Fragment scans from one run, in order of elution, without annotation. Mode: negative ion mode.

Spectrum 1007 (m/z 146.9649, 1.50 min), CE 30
{"peakList": {"74.1514": 100, "87.3062": 89, "92.0983": 98}}

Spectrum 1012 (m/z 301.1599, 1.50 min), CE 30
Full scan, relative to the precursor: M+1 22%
{"peakList": {"220.2252": 1, "286.1367": 3, "301.1599": 100}}

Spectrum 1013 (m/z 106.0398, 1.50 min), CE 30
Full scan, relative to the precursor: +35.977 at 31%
{"peakList": {"84.6513": 2, "98.5334": 2, "98.5411": 2, "106.0399": 100}}

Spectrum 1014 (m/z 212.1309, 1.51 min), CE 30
{"peakList": {"92.0493": 32, "136.0426": 24, "141.0005": 34, "146.0965": 47, "148.1122": 100, "156.0115": 22}}

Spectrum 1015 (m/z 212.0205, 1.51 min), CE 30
{"peakList": {"92.0493": 30, "134.0273": 5, "136.0426": 20, "141.0004": 27, "146.0965": 42, "148.1122": 100, "156.0116": 18}}

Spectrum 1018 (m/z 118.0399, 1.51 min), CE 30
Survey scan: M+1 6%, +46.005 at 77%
{"peakList": {"91.0289": 54, "99.9254": 8, "100.9248": 13, "118.0400": 100}}

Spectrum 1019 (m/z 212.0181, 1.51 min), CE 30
{"peakList": {"92.0494": 28, "134.0269": 7, "136.0427": 21, "141.0005": 30, "146.0966": 45, "148.1122": 100, "156.0115": 21}}

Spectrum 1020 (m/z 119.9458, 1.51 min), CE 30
{"peakList": {"76.5917": 97, "90.6075": 92, "91.5602": 95, "102.4600": 98, "106.3399": 100}}

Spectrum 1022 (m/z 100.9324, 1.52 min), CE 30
{"peakList": {"80.1392": 2, "94.1391": 2, "100.9323": 100}}

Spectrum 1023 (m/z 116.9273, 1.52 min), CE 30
{"peakList": {"90.0086": 4, "99.9246": 22, "116.9271": 100}}

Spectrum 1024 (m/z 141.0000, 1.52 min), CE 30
{"peakList": {"118.9009": 100}}

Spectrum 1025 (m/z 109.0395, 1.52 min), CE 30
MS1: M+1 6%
{"peakList": {"82.0284": 40, "109.0396": 100}}

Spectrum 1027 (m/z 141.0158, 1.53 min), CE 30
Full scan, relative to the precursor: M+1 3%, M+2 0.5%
{"peakList": {"98.7628": 22, "141.0193": 100}}

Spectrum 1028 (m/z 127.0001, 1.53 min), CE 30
{"peakList": {"79.7693": 97, "87.1788": 99, "96.1007": 100}}

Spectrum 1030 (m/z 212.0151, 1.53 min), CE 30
{"peakList": {"92.0493": 29, "136.0426": 22, "141.0006": 31, "146.0966": 46, "148.1122": 100, "156.0116": 21}}

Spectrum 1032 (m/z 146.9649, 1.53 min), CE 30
{"peakList": {"92.8963": 100, "101.3270": 96, "104.6732": 91, "119.7034": 90, "131.0522": 82}}

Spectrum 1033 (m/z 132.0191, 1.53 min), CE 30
{"peakList": {"77.0132": 100, "82.0316": 19, "91.0289": 49, "132.0191": 30}}

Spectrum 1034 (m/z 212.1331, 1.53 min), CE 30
{"peakList": {"92.0493": 30, "134.0270": 5, "136.0426": 19, "141.0005": 28, "146.0966": 44, "148.1121": 100, "156.0115": 22}}

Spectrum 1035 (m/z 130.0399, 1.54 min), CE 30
{"peakList": {"89.0135": 33, "90.5368": 9, "94.2158": 8, "96.5028": 9, "104.7380": 9, "130.0399": 100}}

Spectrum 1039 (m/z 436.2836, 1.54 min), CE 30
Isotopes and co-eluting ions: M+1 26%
{"peakList": {"78.9577": 30, "140.0107": 22, "152.9941": 1, "161.1452": 1, "196.0374": 35, "219.1926": 2, "239.2381": 26, "375.2319": 4, "427.7980": 1, "436.2835": 100}}

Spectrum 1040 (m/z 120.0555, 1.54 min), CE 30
{"peakList": {"83.0795": 5, "86.8666": 4, "120.0555": 100}}

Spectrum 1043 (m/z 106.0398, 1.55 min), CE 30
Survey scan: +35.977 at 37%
{"peakList": {"82.7441": 2, "106.0398": 100}}

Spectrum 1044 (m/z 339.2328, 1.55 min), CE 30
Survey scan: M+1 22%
{"peakList": {"73.0644": 1, "92.9271": 1, "94.9060": 1, "174.9922": 6, "188.9711": 1, "204.0766": 1, "217.8386": 2, "339.2349": 100}}

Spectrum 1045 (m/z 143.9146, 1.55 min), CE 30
{"peakList": {"99.9245": 100, "143.9145": 5}}

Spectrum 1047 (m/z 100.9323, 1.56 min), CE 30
{"peakList": {"70.5582": 3, "78.5011": 2, "80.2751": 2, "96.3186": 2, "100.9323": 100}}

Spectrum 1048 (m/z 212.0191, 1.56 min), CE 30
{"peakList": {"92.0493": 31, "134.0272": 6, "136.0425": 22, "141.0005": 32, "146.0966": 45, "148.1122": 100, "156.0114": 21}}

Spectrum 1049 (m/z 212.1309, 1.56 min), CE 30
{"peakList": {"92.0493": 28, "134.0269": 6, "136.0426": 21, "141.0005": 27, "146.0965": 45, "148.1122": 100, "156.0117": 20}}

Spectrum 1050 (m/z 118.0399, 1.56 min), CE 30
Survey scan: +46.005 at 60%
{"peakList": {"84.0632": 8, "91.0289": 46, "100.9248": 43, "118.0399": 100}}

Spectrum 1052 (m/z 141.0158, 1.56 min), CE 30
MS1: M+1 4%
{"peakList": {"87.8260": 20, "96.8045": 22, "141.0196": 100}}

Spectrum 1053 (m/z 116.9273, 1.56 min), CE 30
{"peakList": {"90.0085": 2, "99.9246": 22, "116.9272": 100}}

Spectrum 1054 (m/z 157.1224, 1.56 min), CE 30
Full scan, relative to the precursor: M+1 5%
{"peakList": {"74.9600": 2, "86.0214": 2, "89.0133": 2, "91.0290": 3, "93.0527": 3, "98.9380": 14, "113.9250": 43, "114.9326": 2, "116.0240": 2, "130.0401": 8, "157.1225": 100}}

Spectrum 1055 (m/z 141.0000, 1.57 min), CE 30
{"peakList": {"108.8904": 68, "112.9600": 72, "114.0095": 100, "132.1227": 81}}

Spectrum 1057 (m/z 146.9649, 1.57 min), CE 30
{"peakList": {"72.0458": 79, "81.0937": 100, "82.9600": 89, "83.8799": 80, "84.9432": 81, "88.0264": 83, "90.9851": 85, "91.1105": 84, "97.9882": 80, "99.9817": 87, "114.0615": 83, "114.8818": 76, "122.0550": 78, "144.8887": 82}}

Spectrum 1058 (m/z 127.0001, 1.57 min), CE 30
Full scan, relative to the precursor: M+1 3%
{"peakList": {"76.5556": 90, "82.3187": 95, "86.0705": 100, "94.8278": 84, "114.9825": 86, "116.4271": 99}}

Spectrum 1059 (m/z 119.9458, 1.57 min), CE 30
{"peakList": {"88.1782": 88, "101.0024": 78, "102.6894": 100}}

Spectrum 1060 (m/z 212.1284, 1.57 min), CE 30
{"peakList": {"92.0493": 28, "136.0428": 22, "141.0005": 28, "146.0965": 48, "148.1122": 100, "156.0116": 21}}

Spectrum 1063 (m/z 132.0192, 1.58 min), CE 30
{"peakList": {"77.0132": 100, "79.5776": 15, "91.0289": 42, "96.7590": 16, "104.8327": 17}}

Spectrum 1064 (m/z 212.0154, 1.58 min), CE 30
{"peakList": {"92.0494": 28, "134.0271": 6, "136.0427": 22, "141.0005": 32, "146.0965": 45, "148.1122": 100, "156.0116": 21}}

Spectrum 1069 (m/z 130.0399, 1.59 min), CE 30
{"peakList": {"77.5625": 9, "89.0133": 45, "130.0399": 100}}

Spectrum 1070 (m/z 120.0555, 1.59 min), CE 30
{"peakList": {"80.5430": 4, "120.0556": 100}}

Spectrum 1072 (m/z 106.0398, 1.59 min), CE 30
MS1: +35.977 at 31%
{"peakList": {"72.2340": 2, "79.0289": 3, "83.3103": 2, "88.6030": 2, "106.0399": 100}}

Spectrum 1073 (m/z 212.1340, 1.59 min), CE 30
{"peakList": {"92.0493": 28, "136.0427": 23, "141.0005": 33, "146.0965": 48, "148.1122": 100, "156.0117": 22}}

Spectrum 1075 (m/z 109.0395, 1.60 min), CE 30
{"peakList": {"82.0285": 24, "94.7726": 12, "109.0395": 100}}

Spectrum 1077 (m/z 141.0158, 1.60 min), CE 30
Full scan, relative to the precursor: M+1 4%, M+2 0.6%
{"peakList": {"114.0083": 27, "115.9875": 24, "141.0193": 100}}

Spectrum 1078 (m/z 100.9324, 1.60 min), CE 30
{"peakList": {"91.1394": 2, "100.9323": 100}}

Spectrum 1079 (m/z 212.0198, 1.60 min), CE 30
{"peakList": {"92.0493": 27, "134.0268": 7, "136.0428": 19, "141.0004": 30, "146.0966": 48, "148.1122": 100, "156.0114": 18}}

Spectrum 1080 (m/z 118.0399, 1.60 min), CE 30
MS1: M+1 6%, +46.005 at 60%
{"peakList": {"91.0290": 70, "100.9248": 14, "118.0400": 100}}

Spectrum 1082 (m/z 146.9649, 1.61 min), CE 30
{"peakList": {"70.8008": 83, "71.1168": 94, "73.2795": 92, "76.3713": 100, "112.7654": 92}}

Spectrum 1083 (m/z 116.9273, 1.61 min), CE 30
{"peakList": {"90.0084": 4, "99.9246": 23, "107.0675": 1, "116.9271": 100}}

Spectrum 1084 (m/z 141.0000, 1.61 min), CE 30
{"peakList": {"111.0092": 100, "119.8724": 95}}

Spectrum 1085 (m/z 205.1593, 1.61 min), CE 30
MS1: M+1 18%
{"peakList": {"99.0051": 1, "205.1593": 100}}

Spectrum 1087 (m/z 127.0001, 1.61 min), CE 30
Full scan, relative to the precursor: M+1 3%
{"peakList": {"126.9039": 100}}

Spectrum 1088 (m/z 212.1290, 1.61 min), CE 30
{"peakList": {"92.0493": 28, "136.0426": 24, "141.0005": 28, "146.0965": 44, "148.1122": 100, "156.0116": 20}}

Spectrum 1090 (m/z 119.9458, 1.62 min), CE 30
{"peakList": {"89.6544": 100}}

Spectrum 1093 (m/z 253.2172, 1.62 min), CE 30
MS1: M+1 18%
{"peakList": {"253.2173": 100}}

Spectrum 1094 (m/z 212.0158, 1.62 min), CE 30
{"peakList": {"92.0493": 25, "134.0271": 5, "136.0429": 20, "141.0003": 28, "146.0965": 42, "148.1121": 100, "156.0113": 20}}

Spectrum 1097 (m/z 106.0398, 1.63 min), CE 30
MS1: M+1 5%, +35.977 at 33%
{"peakList": {"79.0291": 3, "90.0084": 2, "96.6055": 2, "106.0399": 100}}

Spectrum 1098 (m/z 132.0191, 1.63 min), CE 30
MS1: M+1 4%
{"peakList": {"77.0133": 100, "91.0290": 82, "96.0019": 19}}

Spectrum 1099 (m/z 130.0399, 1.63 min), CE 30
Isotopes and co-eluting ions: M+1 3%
{"peakList": {"89.0135": 52, "130.0401": 100}}

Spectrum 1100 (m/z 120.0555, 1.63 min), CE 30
{"peakList": {"73.9339": 5, "96.9826": 4, "116.8914": 5, "120.0555": 100}}

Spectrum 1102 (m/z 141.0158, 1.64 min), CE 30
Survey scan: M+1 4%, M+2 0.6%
{"peakList": {"102.7981": 24, "141.0195": 100}}

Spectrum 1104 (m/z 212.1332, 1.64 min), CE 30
{"peakList": {"92.0493": 30, "134.0269": 6, "136.0426": 23, "141.0004": 30, "146.0965": 46, "148.1121": 100, "156.0114": 23}}

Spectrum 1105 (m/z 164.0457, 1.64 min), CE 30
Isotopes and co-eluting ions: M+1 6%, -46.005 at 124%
{"peakList": {"80.0469": 2, "107.0241": 5, "122.0348": 100, "164.0457": 45}}

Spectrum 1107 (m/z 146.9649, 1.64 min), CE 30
{"peakList": {"88.7516": 93, "116.3936": 100, "139.8905": 98, "141.0435": 84}}

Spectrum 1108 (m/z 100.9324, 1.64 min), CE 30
{"peakList": {"96.2008": 2, "100.9324": 100}}

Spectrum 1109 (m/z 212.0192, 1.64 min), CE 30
{"peakList": {"92.0493": 29, "136.0427": 21, "141.0004": 29, "146.0965": 43, "148.1122": 100, "156.0116": 18}}

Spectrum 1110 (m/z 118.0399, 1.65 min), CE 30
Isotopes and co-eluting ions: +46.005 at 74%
{"peakList": {"91.0288": 56, "100.9251": 28, "118.0399": 100}}

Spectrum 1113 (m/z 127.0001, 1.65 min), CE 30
{"peakList": {"103.0360": 100}}

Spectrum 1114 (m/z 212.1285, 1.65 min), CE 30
{"peakList": {"92.0493": 31, "136.0427": 21, "141.0005": 32, "146.0965": 43, "148.1122": 100, "156.0115": 22}}

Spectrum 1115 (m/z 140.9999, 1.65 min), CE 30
{"peakList": {"114.0085": 100}}

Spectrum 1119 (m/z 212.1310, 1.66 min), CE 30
{"peakList": {"92.0493": 28, "134.0273": 6, "136.0427": 21, "141.0003": 31, "146.0965": 44, "148.1122": 100, "156.0115": 23, "212.1350": 7}}

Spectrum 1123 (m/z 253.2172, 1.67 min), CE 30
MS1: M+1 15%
{"peakList": {"215.2492": 2, "253.2173": 100}}

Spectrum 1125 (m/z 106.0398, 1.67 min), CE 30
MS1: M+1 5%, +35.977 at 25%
{"peakList": {"71.5917": 2, "90.0081": 3, "106.0399": 100}}

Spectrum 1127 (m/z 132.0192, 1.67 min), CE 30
{"peakList": {"75.5094": 19, "77.0133": 100, "91.0290": 97, "112.4670": 23}}

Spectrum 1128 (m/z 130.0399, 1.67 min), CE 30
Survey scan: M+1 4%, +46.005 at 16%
{"peakList": {"75.5892": 7, "89.0131": 35, "109.9221": 9, "130.0399": 100}}

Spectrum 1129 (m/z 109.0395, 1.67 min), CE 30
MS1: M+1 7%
{"peakList": {"82.0286": 17, "86.5689": 11, "101.1082": 10, "109.0395": 100}}

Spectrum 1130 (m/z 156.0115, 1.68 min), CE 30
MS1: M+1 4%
{"peakList": {"78.9718": 2, "79.9797": 2, "92.0493": 40, "128.1093": 1, "129.0449": 5, "156.0115": 100}}

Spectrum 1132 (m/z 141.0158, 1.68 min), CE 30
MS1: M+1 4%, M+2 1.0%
{"peakList": {"85.7412": 22, "114.0087": 25, "125.8105": 23, "141.0192": 100}}

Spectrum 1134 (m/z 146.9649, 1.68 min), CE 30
{"peakList": {"79.9848": 79, "81.0564": 81, "84.0167": 64, "87.0210": 100, "95.1153": 88, "97.0402": 75, "98.8942": 74, "110.8880": 71, "119.0247": 80, "120.0167": 77, "121.8670": 69, "140.0314": 75}}

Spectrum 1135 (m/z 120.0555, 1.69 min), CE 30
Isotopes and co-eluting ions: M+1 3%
{"peakList": {"79.0288": 6, "120.0554": 100}}

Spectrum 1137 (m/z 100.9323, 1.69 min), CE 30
{"peakList": {"79.7690": 2, "100.9324": 100}}

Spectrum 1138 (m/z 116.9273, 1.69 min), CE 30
{"peakList": {"75.0828": 1, "90.0085": 4, "99.9246": 23, "116.9271": 100}}

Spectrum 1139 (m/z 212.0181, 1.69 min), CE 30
{"peakList": {"92.0493": 29, "136.0428": 24, "141.0004": 30, "146.0965": 48, "148.1122": 100, "156.0117": 19}}

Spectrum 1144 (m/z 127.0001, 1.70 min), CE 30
{"peakList": {"74.9454": 79, "81.0756": 91, "90.9233": 85, "92.0174": 81, "93.0149": 100, "93.9338": 87, "112.1164": 82, "112.8703": 85}}

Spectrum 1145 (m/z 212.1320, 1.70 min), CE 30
{"peakList": {"92.0493": 30, "134.0270": 6, "136.0427": 24, "141.0004": 30, "146.0965": 47, "148.1122": 100, "156.0112": 19}}

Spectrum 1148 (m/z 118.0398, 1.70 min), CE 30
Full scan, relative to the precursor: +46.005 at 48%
{"peakList": {"91.0289": 35, "100.9248": 12, "118.0397": 100}}

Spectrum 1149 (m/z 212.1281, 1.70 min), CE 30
{"peakList": {"92.0492": 30, "136.0426": 25, "141.0004": 29, "146.0965": 48, "148.1122": 100, "156.0116": 22}}

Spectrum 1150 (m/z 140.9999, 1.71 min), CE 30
{"peakList": {"73.2761": 58, "114.0085": 100, "129.5506": 61}}

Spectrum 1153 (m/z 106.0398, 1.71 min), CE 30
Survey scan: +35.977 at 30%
{"peakList": {"70.1729": 3, "75.3688": 3, "106.0398": 100}}

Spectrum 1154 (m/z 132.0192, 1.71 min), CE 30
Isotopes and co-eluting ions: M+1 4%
{"peakList": {"77.0132": 43, "91.0291": 100, "101.0164": 20}}

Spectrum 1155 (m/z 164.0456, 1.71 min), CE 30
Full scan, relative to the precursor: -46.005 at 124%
{"peakList": {"107.0240": 4, "122.0349": 100, "164.0459": 45}}

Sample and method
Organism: Homo sapiens
Mass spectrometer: Thermo Q Exactive HF hybrid Orbitrap
Preparation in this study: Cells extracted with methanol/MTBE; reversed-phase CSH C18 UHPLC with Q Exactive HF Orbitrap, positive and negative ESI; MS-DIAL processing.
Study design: Human iPSC-derived cardiomyocytes with HADHA mutation or knockout were compared with wild type after fatty acid supplementation. Untargeted lipidomics was used to study fatty acid oxidation defects and cardiolipin remodeling.
Run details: treatment: fatty acid supplementation; method: reversed phase C18, negative mode; mass range: lowmz; material: iPSC-derived cardiomyocytes; time: 6 days; genotype: HADHA mutant
Data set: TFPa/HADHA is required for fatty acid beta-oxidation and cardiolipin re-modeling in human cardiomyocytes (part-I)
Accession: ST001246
